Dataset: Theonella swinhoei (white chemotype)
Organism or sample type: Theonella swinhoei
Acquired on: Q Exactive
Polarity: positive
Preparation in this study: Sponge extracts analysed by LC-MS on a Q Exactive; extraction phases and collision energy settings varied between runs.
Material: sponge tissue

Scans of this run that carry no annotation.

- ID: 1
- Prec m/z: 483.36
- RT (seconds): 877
No.	mz	Relative %
1	86.0969	3
2	104.1073	19
3	184.0732	100
4	185.0766	7
5	343.2836	23

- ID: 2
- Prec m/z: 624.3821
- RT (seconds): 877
No.	mz	Relative %
1	63.0170	3
2	92.1070	17
3	104.1073	17
4	147.0141	4
5	184.0735	6
6	184.0901	6
7	185.0979	6
8	277.6979	3
9	397.9951	3
10	481.2372	4
11	505.2309	5
12	521.3210	6
13	537.3182	5
14	540.2646	21
15	541.6417	4
16	580.3918	100
17	581.3972	41
18	624.3804	15

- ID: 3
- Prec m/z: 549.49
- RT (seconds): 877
No.	mz	Relative %
1	86.0970	4
2	89.0599	3
3	97.1014	2
4	104.1073	14
5	133.0855	3
6	176.9919	11
7	184.0731	100
8	185.0767	7
9	447.1813	2
10	451.3633	3
11	461.2052	21
12	462.2100	7
13	489.2342	9
14	490.2357	5
15	530.3619	2
16	549.4882	5

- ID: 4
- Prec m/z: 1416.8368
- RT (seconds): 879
No.	mz	Relative %
1	104.1073	6
2	146.9819	2
3	677.4212	3
4	1331.8556	93
5	1332.8594	100
6	1333.8639	41
7	1359.8799	5
8	1360.9097	5

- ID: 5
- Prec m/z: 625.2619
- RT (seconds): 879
No.	mz	Relative %
1	60.0814	1
2	89.0600	1
3	104.1074	5
4	127.0326	1
5	147.0145	3
6	184.0901	1
7	185.0972	3
8	202.0641	8
9	227.7420	1
10	232.1278	1
11	321.1710	1
12	523.3348	1
13	540.2652	4
14	541.2738	1
15	580.3935	17
16	581.3959	7
17	582.4052	12
18	625.2607	100

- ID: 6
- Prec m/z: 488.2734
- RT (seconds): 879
No.	mz	Relative %
1	73.0290	7
2	89.0601	4
3	120.9661	7
4	133.0864	3
5	195.0026	4
6	311.2570	11
7	312.2607	2
8	333.2391	2
9	413.2055	20
10	414.2082	5
11	431.2161	100
12	432.2193	22

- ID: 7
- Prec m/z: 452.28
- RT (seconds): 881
No.	mz	Relative %
1	73.0290	3
2	89.0604	3
3	104.1074	6
4	155.0101	5
5	168.0780	14
6	184.0733	5
7	237.2202	4
8	239.1482	3
9	280.2638	5
10	299.2577	4
11	311.2576	100
12	312.2608	25

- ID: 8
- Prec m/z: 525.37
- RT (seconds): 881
No.	mz	Relative %
1	86.0968	2
2	93.0704	2
3	95.0861	2
4	104.1074	5
5	168.0782	95
6	184.0731	100
7	185.0768	8
8	242.1146	3
9	385.2730	43
10	508.3177	15

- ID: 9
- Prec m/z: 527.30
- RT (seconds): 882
No.	mz	Relative %
1	79.0548	3
2	81.0705	4
3	86.0970	4
4	91.0547	4
5	93.0702	4
6	95.0860	3
7	104.1073	34
8	105.0703	3
9	107.0860	3
10	119.0856	3
11	131.0856	2
12	133.1012	2
13	145.1010	2
14	146.9816	9
15	168.0783	100
16	169.0823	6
17	184.0727	5
18	242.1163	2
19	385.2732	58
20	386.2766	21
21	387.2784	4
22	469.2321	50
23	508.3176	11
24	509.3217	5

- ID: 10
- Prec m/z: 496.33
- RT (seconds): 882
No.	mz	Relative %
1	69.0705	3
2	81.0705	4
3	83.0861	4
4	95.0859	5
5	97.1016	4
6	104.1072	2
7	109.1011	4
8	123.1170	2
9	155.0098	2
10	173.0208	3
11	184.0732	57
12	185.0767	13
13	186.0779	3
14	249.2218	2
15	253.2522	2
16	355.2838	100
17	356.2873	25
18	435.2491	4

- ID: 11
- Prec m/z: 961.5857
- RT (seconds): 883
No.	mz	Relative %
1	86.9166	2
2	104.1073	11
3	115.9489	2
4	146.9819	5
5	156.9567	3
6	184.0731	100
7	185.0766	10
8	228.0440	2
9	311.2572	47
10	312.2607	6
11	445.2308	3
12	448.2833	4
13	466.2937	5
14	494.3260	4
15	501.1358	3
16	532.2752	2
17	710.9995	2
18	717.4793	3
19	736.0608	3
20	751.5562	3

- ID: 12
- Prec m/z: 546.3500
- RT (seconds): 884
No.	mz	Relative %
1	81.0705	2
2	85.1017	6
3	86.0970	21
4	92.0988	2
5	95.0860	3
6	98.9845	19
7	104.1073	24
8	109.0286	4
9	127.0390	6
10	146.9817	82
11	147.9854	2
12	155.0105	5
13	173.0211	7
14	184.0732	24
15	185.0766	2
16	261.0366	17
17	285.2782	8
18	313.2713	2
19	340.2906	2
20	341.3047	32
21	342.3088	5
22	361.2742	11
23	486.2649	11
24	487.2805	100
25	488.2833	24
26	546.3554	36

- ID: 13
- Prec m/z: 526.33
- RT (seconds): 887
No.	mz	Relative %
1	104.1073	3
2	168.0782	100
3	169.0821	4
4	184.0732	32
5	185.0767	9
6	242.1145	3
7	385.2730	16
8	386.2761	5
9	482.2346	2
10	508.3176	12
11	509.3220	5
12	526.3281	17

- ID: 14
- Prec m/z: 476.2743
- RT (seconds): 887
No.	mz	Relative %
1	104.1073	4
2	120.9663	78
3	145.9975	6
4	164.0081	83
5	168.0782	6
6	184.0731	8
7	195.0030	4
8	299.2574	13
9	313.2733	100
10	314.2768	21
11	335.2544	7
12	401.2037	6
13	417.2362	5
14	419.2151	41
15	420.2189	8
16	433.2323	68
17	434.2361	18
18	476.2703	9

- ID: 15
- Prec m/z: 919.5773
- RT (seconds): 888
No.	mz	Relative %
1	76.0763	3
2	86.0970	2
3	104.1073	7
4	146.9816	3
5	184.0729	24
6	299.2559	17
7	311.2574	20
8	312.2593	3
9	313.2729	83
10	314.2776	13
11	325.2731	100
12	326.2767	19
13	466.2939	3
14	482.3273	2
15	878.2733	3

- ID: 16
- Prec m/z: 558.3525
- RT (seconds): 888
No.	mz	Relative %
1	69.0452	2
2	86.0970	26
3	89.0603	4
4	95.0862	3
5	104.1073	35
6	146.9816	100
7	168.0779	4
8	184.0733	32
9	185.0761	3
10	250.3013	2
11	299.2565	3
12	325.2728	3
13	353.3051	28
14	354.3077	9
15	375.2856	8
16	379.7102	2
17	498.2590	3
18	499.2819	64
19	500.2850	14
20	558.3515	8

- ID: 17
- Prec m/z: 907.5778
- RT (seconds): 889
No.	mz	Relative %
1	299.2570	16
2	313.2731	100
3	314.2763	18
4	454.2923	3

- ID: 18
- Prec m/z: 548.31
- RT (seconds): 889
No.	mz	Relative %
1	86.0970	5
2	89.0602	4
3	104.1074	17
4	133.0860	4
5	146.9814	5
6	176.9922	6
7	184.0732	100
8	185.0769	5
9	283.1751	2
10	342.3079	2
11	451.3612	4
12	461.2058	16
13	462.2098	3
14	488.2850	6
15	489.2326	8
16	490.2401	2
17	530.3620	3
18	548.3063	16

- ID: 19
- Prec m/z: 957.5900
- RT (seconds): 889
No.	mz	Relative %
1	146.9815	14
2	184.0730	6
3	299.2571	10
4	313.2735	8
5	314.2761	5
6	361.2726	9
7	362.2764	7
8	445.2310	68
9	446.2356	14
10	504.3052	100
11	505.3077	22

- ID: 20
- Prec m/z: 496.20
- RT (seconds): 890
No.	mz	Relative %
1	86.0969	4
2	104.1073	14
3	105.1105	3
4	184.0732	100
5	185.0767	21
6	186.0776	4
7	191.1063	3
8	341.3040	2
9	355.2837	22
10	356.2869	5
11	477.3167	3
12	496.2016	23

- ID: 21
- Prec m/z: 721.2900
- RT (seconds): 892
No.	mz	Relative %
1	104.1072	2
2	133.0862	10
3	184.0730	2
4	237.0099	23
5	239.2361	2
6	313.2736	13
7	329.0571	6
8	391.0130	19
9	409.0232	100
10	410.0269	9
11	445.2325	3
12	549.4876	38
13	550.4936	12
14	564.5052	15
15	565.5084	19
16	566.5131	5
17	578.5162	3
18	579.5174	4

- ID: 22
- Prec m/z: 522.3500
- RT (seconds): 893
No.	mz	Relative %
1	83.0497	4
2	86.0970	3
3	104.1073	18
4	169.0858	2
5	184.0732	100
6	185.0768	5
7	504.3447	3
8	522.3578	6

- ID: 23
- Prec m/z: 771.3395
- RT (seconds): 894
No.	mz	Relative %
1	59.0498	4
2	89.0601	3
3	104.1072	10
4	146.9818	4
5	176.9918	3
6	184.0735	10
7	195.0027	100
8	209.0779	3
9	295.1137	15
10	299.1082	3
11	309.1306	12
12	313.1258	5
13	381.1508	14
14	395.1661	18
15	399.1636	5
16	413.1772	10
17	433.7910	3
18	445.2307	6
19	457.2316	5
20	481.2023	20
21	499.2130	10
22	577.5191	5
23	581.2548	10
24	599.2686	5
25	651.6641	3
26	665.1064	3
27	667.2927	4
28	771.3386	45

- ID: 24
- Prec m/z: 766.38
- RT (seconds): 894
No.	mz	Relative %
1	155.0699	11
2	169.0857	16
3	173.0806	3
4	183.1009	3
5	187.0960	3
6	239.2366	3
7	255.1223	2
8	265.2515	4
9	273.1323	3
10	313.2745	3
11	445.2319	2
12	575.5022	2
13	576.5060	6
14	577.5184	100
15	578.5217	37

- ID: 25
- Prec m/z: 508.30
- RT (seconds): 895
No.	mz	Relative %
1	86.0969	4
2	104.1073	39
3	105.1106	8
4	184.0731	100
5	185.0767	18
6	186.0779	3
7	243.2109	2
8	261.2206	4
9	335.2571	6
10	367.2824	2
11	429.3181	11
12	464.2489	3
13	489.3159	5
14	490.3241	3

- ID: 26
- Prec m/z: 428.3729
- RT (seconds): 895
No.	mz	Relative %
1	73.0290	5
2	92.1067	2
3	309.2782	100
4	310.2816	25
5	324.3260	17
6	325.3299	6
7	428.3733	22

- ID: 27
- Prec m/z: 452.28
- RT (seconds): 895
No.	mz	Relative %
1	73.0290	2
2	89.0603	5
3	104.1069	2
4	133.0860	6
5	155.0100	5
6	168.0781	11
7	239.1481	3
8	280.2622	5
9	299.2572	18
10	311.2575	100
11	312.2607	25
12	313.2732	10
13	391.2235	3

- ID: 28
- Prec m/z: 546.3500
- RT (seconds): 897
No.	mz	Relative %
1	86.0969	18
2	98.9847	6
3	104.1073	15
4	146.9815	53
5	184.0730	100
6	185.0767	22
7	186.0777	7
8	261.0371	7
9	341.3044	19
10	342.3069	4
11	361.2733	5
12	486.2677	5
13	487.2797	64
14	488.2836	19
15	546.3574	27

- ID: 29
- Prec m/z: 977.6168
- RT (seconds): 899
No.	mz	Relative %
1	92.0996	2
2	104.1073	12
3	184.0731	100
4	185.0768	5
5	464.3120	3
6	482.3208	10
7	483.3269	2
8	494.3231	4

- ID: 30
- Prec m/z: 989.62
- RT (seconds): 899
No.	mz	Relative %
1	184.0731	80
2	185.0762	4
3	445.2321	3
4	457.2297	4
5	476.3142	16
6	477.3149	3
7	494.3235	100
8	495.3268	25
9	504.3055	6
10	505.3124	3
11	516.3050	4

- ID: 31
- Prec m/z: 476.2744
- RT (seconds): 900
No.	mz	Relative %
1	120.9662	10
2	164.0083	5
3	195.0031	3
4	299.2572	11
5	300.2607	2
6	313.2732	8
7	401.2054	24
8	402.2094	5
9	417.2373	2
10	419.2160	100
11	420.2199	19
12	433.2324	9

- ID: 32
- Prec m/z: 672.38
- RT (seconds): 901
No.	mz	Relative %
1	95.0859	4
2	97.1014	4
3	109.1013	3
4	111.1169	5
5	123.1168	4
6	125.1323	3
7	137.1321	3
8	207.2103	4
9	225.2207	5
10	239.2366	2
11	243.2313	3
12	299.2572	100
13	300.2605	18
14	313.2728	8
15	317.2677	23
16	318.2712	4
17	475.2885	3
18	487.1686	5

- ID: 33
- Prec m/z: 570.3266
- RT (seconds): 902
No.	mz	Relative %
1	69.0705	7
2	87.0810	2
3	111.0441	4
4	129.0546	9
5	146.9814	2
6	147.0650	8
7	149.0231	83
8	150.0266	7
9	197.1167	3
10	215.1274	24
11	216.1315	2
12	235.0960	30
13	236.0999	4
14	283.1898	3
15	301.2003	100
16	302.2035	16
17	321.1681	3
18	449.2159	17
19	450.2199	4
20	511.2806	2
21	535.2895	8
22	536.2930	3

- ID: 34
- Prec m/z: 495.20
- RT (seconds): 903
No.	mz	Relative %
1	86.0968	4
2	104.1072	59
3	105.1104	5
4	155.0099	3
5	184.0730	100
6	185.0763	7
7	253.2524	2
8	355.2832	12
9	476.3127	9
10	477.3143	4
11	495.1982	10

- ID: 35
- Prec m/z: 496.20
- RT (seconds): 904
No.	mz	Relative %
1	81.0703	3
2	83.0859	3
3	86.0969	3
4	95.0859	3
5	97.1013	2
6	98.9843	2
7	104.1073	52
8	105.1105	11
9	109.1011	3
10	123.1164	2
11	155.0101	10
12	173.0208	4
13	184.0730	100
14	185.0765	22
15	186.0774	5
16	221.2261	2
17	249.2211	2
18	253.2520	5
19	341.3044	2
20	355.2834	29
21	356.2860	9
22	435.2495	5
23	477.3169	9
24	496.2013	13

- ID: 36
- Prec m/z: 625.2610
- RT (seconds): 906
No.	mz	Relative %
1	61.0331	1
2	80.9798	1
3	83.9744	1
4	104.1072	6
5	110.1199	1
6	184.0734	2
7	184.0898	2
8	185.0978	2
9	202.0643	19
10	433.0899	1
11	523.3334	3
12	580.3889	2
13	582.4085	28
14	625.2598	100

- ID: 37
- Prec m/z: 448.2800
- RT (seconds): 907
No.	mz	Relative %
1	145.9976	4
2	325.2715	4
3	387.2261	16
4	388.2324	4
5	405.2370	100
6	406.2402	20
7	448.2808	7

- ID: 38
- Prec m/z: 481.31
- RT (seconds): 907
No.	mz	Relative %
1	86.0968	3
2	104.1073	33
3	184.0731	100
4	464.3129	8

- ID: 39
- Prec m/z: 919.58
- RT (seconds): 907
No.	mz	Relative %
1	92.0989	2
2	104.1074	14
3	184.0732	12
4	216.0632	2
5	251.2367	2
6	294.2780	2
7	299.2574	17
8	313.2730	92
9	314.2755	15
10	325.2729	100
11	326.2764	20
12	393.2379	3
13	405.2375	2
14	436.2815	6
15	448.2813	5
16	454.2921	7
17	466.2908	3
18	494.3255	5

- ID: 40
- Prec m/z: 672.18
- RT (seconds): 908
No.	mz	Relative %
1	95.0859	4
2	97.1016	4
3	109.1012	3
4	111.1168	4
5	117.0701	2
6	123.1167	3
7	125.1324	3
8	137.1324	2
9	151.1479	3
10	201.1631	3
11	207.2102	4
12	225.2209	6
13	243.2322	2
14	299.2574	100
15	300.2609	18
16	317.2681	23
17	318.2722	5
18	359.2557	2
19	475.2893	3
20	487.1707	12
21	488.1713	3

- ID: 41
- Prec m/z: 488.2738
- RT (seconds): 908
No.	mz	Relative %
1	73.0290	3
2	120.9663	23
3	145.9973	3
4	164.0080	24
5	195.0021	3
6	325.2732	32
7	326.2768	7
8	347.2537	3
9	427.2215	17
10	428.2242	4
11	431.2149	2
12	445.2318	100
13	446.2353	23

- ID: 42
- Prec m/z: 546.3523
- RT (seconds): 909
No.	mz	Relative %
1	57.0707	3
2	75.0447	6
3	86.0969	26
4	98.9846	5
5	102.0917	3
6	104.1073	27
7	146.9815	100
8	147.9848	3
9	184.0731	72
10	185.0766	16
11	186.0773	5
12	261.0359	3
13	271.9836	3
14	341.3042	35
15	342.3080	9
16	486.2654	6
17	487.2795	64
18	488.2817	16
19	546.3537	12

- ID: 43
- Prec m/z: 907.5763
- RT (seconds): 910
No.	mz	Relative %
1	104.1072	7
2	155.0105	2
3	184.0731	15
4	216.0627	2
5	282.2776	4
6	299.2574	7
7	313.2730	100
8	314.2761	16
9	393.2392	9
10	436.2824	13
11	437.2852	3
12	454.2916	10
13	455.2958	3
14	482.3253	5

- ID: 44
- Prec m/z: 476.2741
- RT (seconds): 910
No.	mz	Relative %
1	120.9662	8
2	145.9975	3
3	164.0081	5
4	166.0628	3
5	195.0023	3
6	313.2730	13
7	314.2777	3
8	415.2212	19
9	416.2263	4
10	419.2151	8
11	433.2318	100
12	434.2353	22
13	476.2727	7

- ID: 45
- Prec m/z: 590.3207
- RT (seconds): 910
No.	mz	Relative %
1	86.0969	26
2	93.0701	2
3	104.1074	5
4	146.9816	100
5	385.2732	21
6	386.2762	5
7	407.2549	43
8	408.2585	11
9	531.2474	43
10	532.2513	13
11	590.3219	3

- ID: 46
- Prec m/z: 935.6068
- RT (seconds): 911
No.	mz	Relative %
1	86.0967	2
2	104.1073	37
3	184.0730	100
4	185.0764	4
5	325.2727	5
6	326.2757	4
7	464.3137	10
8	465.3169	2
9	482.3227	41
10	483.3260	9

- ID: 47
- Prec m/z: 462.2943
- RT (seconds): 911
No.	mz	Relative %
1	120.9660	2
2	184.0731	46
3	325.2685	4
4	405.2369	100
5	406.2401	21
6	462.2932	2

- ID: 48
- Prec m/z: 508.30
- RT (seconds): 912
No.	mz	Relative %
1	86.0969	4
2	95.0859	2
3	104.1073	32
4	105.1105	6
5	121.1011	2
6	155.0103	2
7	168.0780	2
8	184.0731	100
9	185.0766	12
10	213.9552	3
11	230.0960	2
12	233.2251	3
13	243.2100	3
14	261.2204	7
15	269.9820	4
16	335.2562	3
17	429.3177	13
18	448.2377	4
19	489.3171	2

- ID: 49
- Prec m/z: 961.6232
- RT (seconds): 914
No.	mz	Relative %
1	86.0968	3
2	104.1073	46
3	184.0731	100
4	185.0770	4
5	325.2729	18
6	326.2766	12
7	327.2794	2
8	445.2312	2
9	464.3131	12
10	465.3162	2
11	482.3229	50
12	483.3254	10

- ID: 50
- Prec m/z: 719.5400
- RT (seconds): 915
No.	mz	Relative %
1	109.1012	4
2	133.0857	5
3	135.1165	3
4	237.0094	5
5	239.2360	6
6	313.2739	4
7	391.0121	4
8	409.0238	18
9	563.5027	100
10	564.5062	60
11	565.5089	14
12	576.5077	5
13	577.5144	43
14	578.5187	21

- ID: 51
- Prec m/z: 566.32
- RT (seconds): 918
No.	mz	Relative %
1	86.0969	18
2	104.1073	50
3	105.1103	3
4	146.9816	58
5	184.0731	30
6	361.2728	10
7	362.2763	2
8	383.2547	24
9	384.2576	6
10	506.2399	4
11	507.2477	100
12	508.2510	32
13	549.2734	6
14	566.3220	17
